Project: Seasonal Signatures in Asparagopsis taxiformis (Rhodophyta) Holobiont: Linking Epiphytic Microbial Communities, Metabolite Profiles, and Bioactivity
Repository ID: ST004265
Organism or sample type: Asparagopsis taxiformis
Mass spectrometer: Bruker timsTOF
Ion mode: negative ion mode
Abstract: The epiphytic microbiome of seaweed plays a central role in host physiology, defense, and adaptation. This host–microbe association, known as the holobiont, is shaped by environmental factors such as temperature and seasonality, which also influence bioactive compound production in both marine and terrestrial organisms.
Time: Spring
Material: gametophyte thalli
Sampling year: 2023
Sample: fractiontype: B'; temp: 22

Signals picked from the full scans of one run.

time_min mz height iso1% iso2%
0.50 182.9305 1.4e4 - -
0.50 350.7535 1.3e4 - -
0.50 158.9496 1.3e4 - -
0.50 138.9808 1.2e4 - -
0.50 176.9602 1.2e4 - -
0.50 172.8838 1.2e4 - -
0.50 219.9258 1.1e4 - -
0.50 284.8235 1.1e4 - -
0.50 221.9236 1.1e4 - -
0.50 326.7535 1.1e4 - -
0.50 206.9128 1.1e4 - -
0.50 204.9147 1.1e4 - -
0.50 160.9653 1.1e4 - -
0.50 268.8283 1.1e4 - -
0.50 196.8895 9.6e3 - -
0.50 308.8009 9.4e3 - -
0.50 198.8869 9.4e3 - -
0.50 124.9907 9.3e3 - -
0.50 162.9205 8.6e3 - -
0.50 208.9283 8.5e3 - -
0.50 206.9305 8.4e3 - -
0.50 316.8337 8.0e3 - -
0.50 302.8330 7.7e3 - -
0.50 188.9198 7.6e3 - -
0.50 160.9225 7.5e3 - -
0.50 103.0040 7.3e3 - -
0.50 248.8157 7.2e3 - -
0.50 397.7891 7.2e3 - -
0.50 318.7425 7.1e3 - -
0.50 190.9176 7.1e3 - -
0.50 322.7582 6.9e3 - -
0.50 174.8814 6.7e3 - -
0.50 282.8255 6.5e3 - -
0.53 172.8434 7.4e6 1 49
0.53 170.8455 3.6e6 1 -
0.53 216.8335 2.0e6 2 82
0.53 214.8355 1.0e6 2 -
0.53 220.8298 6.4e5 - -
0.53 128.8936 1.9e5 - -
0.53 264.8202 1.9e5 - -
